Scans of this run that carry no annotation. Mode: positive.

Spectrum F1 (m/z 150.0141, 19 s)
53.8965 5
54.9031 6
90.9030 55
90.9478 6
99.0031 17
99.9910 9
105.9630 10
107.9504 12
108.9139 9
121.0288 7
122.0192 100
123.9457 11
125.9607 12
128.0191 13
131.9301 12
132.0045 7
136.0351 12
150.0141 82

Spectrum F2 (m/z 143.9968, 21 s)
56.9652 2
72.9372 2
79.0180 2
84.0808 2
84.9597 66
97.0077 10
98.0962 4
102.9703 18
116.9722 5
119.9508 2
120.0234 12
120.9810 13
121.9660 3
122.0192 100
128.9511 2
129.9855 2
130.9818 11
134.0121 2

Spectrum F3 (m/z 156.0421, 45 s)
58.0656 2
72.9373 53
73.9378 3
74.0966 12
90.9477 28
102.9482 2
108.9582 12
113.9637 80
114.9649 8
115.9639 13
116.0973 2
119.9513 2
130.0628 8
131.9743 50
132.9592 3
132.9753 3
138.0920 3
156.0421 100

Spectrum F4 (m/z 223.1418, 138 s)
67.0795 3
84.9600 6
124.0319 5
176.9809 8
199.9963 18
223.1421 100

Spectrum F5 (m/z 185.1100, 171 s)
61.9414 4
84.9598 100
102.9702 27
120.9809 7
134.0122 6
143.9967 9
162.0074 40

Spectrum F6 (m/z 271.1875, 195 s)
90.8817 6
139.0727 100
146.1084 5
151.0723 24
192.9115 10
248.8997 7
260.9909 6
271.1883 36

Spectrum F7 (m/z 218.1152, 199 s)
51.9424 6
86.9559 6
108.1256 7
172.9522 14
218.1156 100

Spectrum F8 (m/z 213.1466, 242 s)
84.9601 6
88.0759 17
93.0711 4
111.8417 5
131.9290 5
139.0360 5
141.0002 11
145.0426 6
149.9403 29
158.0271 6
167.9520 5
213.1448 100

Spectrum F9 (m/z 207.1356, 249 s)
67.0425 2
84.9598 100
102.9703 27
120.9808 20
125.9860 13
143.9970 46
149.0598 14
162.0071 3
184.9686 4
207.1353 7

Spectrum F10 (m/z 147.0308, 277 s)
50.9274 1
64.9275 3
82.9883 1
88.9528 2
91.0545 2
97.0075 8
105.9541 2
111.9943 2
119.0858 2
122.0193 10
123.0225 6
123.9642 27
124.0149 100
142.0256 20
147.0311 3

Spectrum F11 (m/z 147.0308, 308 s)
56.9652 1
64.9276 9
70.0612 1
97.0077 3
102.9895 2
105.9541 3
122.0194 10
123.0227 2
123.9644 47
124.0149 100
142.0256 18
147.0314 3

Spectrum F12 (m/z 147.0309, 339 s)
64.9277 14
72.9377 1
97.0079 3
105.9538 3
122.0193 8
123.0227 2
123.9645 80
124.0150 100
128.9515 2
130.0288 2
142.0254 18
147.0310 6

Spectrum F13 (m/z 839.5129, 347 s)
407.1671 3
409.1818 19
410.1978 5
411.1983 100
412.2007 10
425.1781 3
427.1936 15
428.2056 6
429.2089 98
430.2116 11
441.1722 3
447.2181 10
465.2308 4
839.5093 4

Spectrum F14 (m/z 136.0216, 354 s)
50.0733 2
70.9423 2
76.9283 3
91.0547 5
107.0492 5
107.0858 5
109.0649 2
109.0763 3
136.0217 100

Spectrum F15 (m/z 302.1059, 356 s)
56.9653 5
84.9600 6
87.8830 3
156.8482 3
256.8835 3
261.0803 6
279.0902 84
280.0950 4
297.1006 100
298.1054 5

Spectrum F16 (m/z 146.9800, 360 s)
52.8952 1
60.9166 1
64.9277 13
83.0129 3
91.0542 6
97.0078 2
102.9898 3
105.9540 4
111.9950 2
119.0495 12
119.0859 3
122.0193 9
123.0233 2
123.9645 76
124.0150 100
139.0948 2
142.0257 18
146.9792 2

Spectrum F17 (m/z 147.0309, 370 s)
64.9276 18
82.9385 2
83.0130 3
88.9526 2
92.0183 2
97.0078 3
105.9540 4
119.0856 4
122.0192 9
123.9644 87
124.0150 100
142.0253 14

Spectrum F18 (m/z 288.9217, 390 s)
90.9767 100
116.0706 5
133.9700 4
148.9224 4
220.9344 25
242.9073 10

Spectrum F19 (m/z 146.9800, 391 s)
64.9276 17
88.9527 2
92.0180 3
97.0078 3
105.9538 4
122.0190 6
123.9644 100
124.0150 70
142.0254 12

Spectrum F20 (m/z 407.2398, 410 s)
90.9771 4
97.0752 4
114.8864 4
125.8727 4
167.1063 7
210.9114 4
384.8270 5
407.2405 100

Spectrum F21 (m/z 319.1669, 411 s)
108.0701 6
111.8488 6
184.0282 7
206.9267 8
272.8546 14
319.1663 100

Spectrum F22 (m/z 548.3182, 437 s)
188.1431 7
190.1589 6
207.1386 11
234.1501 37
248.0054 6
252.1595 28
253.7700 5
376.1733 22
428.2759 6
488.2990 12
534.4445 6
539.3958 6
548.3195 100

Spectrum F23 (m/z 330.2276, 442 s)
64.9462 2
80.0900 2
124.0872 3
153.0036 10
155.0192 19
165.1140 3
171.0139 100
172.0150 4
207.1242 6
221.8537 3
223.1178 4
239.1132 32
240.1127 4
307.2112 15

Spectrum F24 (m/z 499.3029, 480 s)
161.9749 3
181.1223 5
208.1336 4
236.1283 21
254.1397 6
265.9233 3
287.0294 3
426.6950 4
499.3039 100

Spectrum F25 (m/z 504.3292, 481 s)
64.0025 3
91.9252 5
181.1220 12
205.9256 3
208.1328 4
236.1286 5
392.2008 7
428.5075 4
444.3069 4
504.3290 100

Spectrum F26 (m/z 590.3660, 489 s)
65.0726 4
137.9408 5
139.0168 5
144.0066 7
216.1380 13
234.1493 11
244.1329 14
245.7679 7
262.1443 9
280.1539 25
358.1965 9
418.2191 10
486.9407 7
530.3441 26
590.3664 100

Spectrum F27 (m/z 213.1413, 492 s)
57.0705 1
83.0856 2
88.0757 9
90.9034 7
97.1013 3
129.0479 3
130.9330 3
131.9299 26
141.0007 3
145.0432 3
148.9432 8
148.9691 2
149.9404 100
167.9510 9
172.9560 4
195.1321 2
213.1413 26

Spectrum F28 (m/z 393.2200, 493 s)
65.0401 4
83.9614 4
122.0777 5
138.9966 4
162.1317 4
248.2662 4
307.1351 9
309.1501 33
311.1648 6
327.1608 23
329.1769 100
330.1809 8
347.1885 69
352.1918 6

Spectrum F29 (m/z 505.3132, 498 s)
80.9481 7
98.0174 7
220.8136 8
235.8985 9
237.1120 38
260.0370 8
321.3041 9
505.3151 100

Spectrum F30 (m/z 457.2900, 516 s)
50.9631 6
64.9781 6
175.0534 7
227.1994 8
289.0982 13
345.1618 45
401.2244 100
457.2843 56

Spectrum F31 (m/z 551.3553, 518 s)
71.0858 5
103.9220 6
185.0811 67
298.3458 8
439.2307 11
491.3305 9
551.3554 100

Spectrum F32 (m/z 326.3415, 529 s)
55.9714 4
74.9873 5
90.9773 4
109.8612 5
127.9324 5
227.2114 5
229.8146 6
233.9004 9
243.0164 5
256.2643 9
261.8949 28
326.3421 100

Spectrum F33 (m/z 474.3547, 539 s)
251.7463 2
362.2303 16
382.1750 2
474.3553 100

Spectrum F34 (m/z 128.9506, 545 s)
55.0546 3
55.9348 13
59.0605 3
59.9307 20
70.0653 3
72.9371 6
77.0014 5
83.0855 4
85.0071 6
86.0065 100
86.0968 4
88.0757 3
88.9684 3
95.0117 17
106.9428 4
111.9681 25
112.9666 4
118.9670 24

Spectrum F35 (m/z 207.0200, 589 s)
102.9563 2
115.9641 100
116.0532 1
116.9721 6
133.9747 48
142.9755 1
156.9906 4
165.9913 6
184.0016 16

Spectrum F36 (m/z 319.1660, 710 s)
50.9184 1
60.0450 1
64.9778 15
90.9766 12
97.8992 1
105.1094 1
182.8944 1
205.8449 1
211.8037 1
219.1386 2
236.9367 1
319.1666 100

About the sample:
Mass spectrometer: Q Exactive
Study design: Reference standards of bile acids and related lipids were analysed by LC-MS/MS to build a spectral library. Runs are individual standards, standard mixes, blanks and washes, so no biological comparison is designed.
Preparation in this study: Bile acid standards analysed by reverse-phase C18 UHPLC on a Thermo Q Exactive in positive electrospray mode with MS/MS; sulfadimethoxine internal standard.
This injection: run type: standard; method: C18 reverse phase, positive ESI, Q Exactive
Project: ONR Primary Bile acids
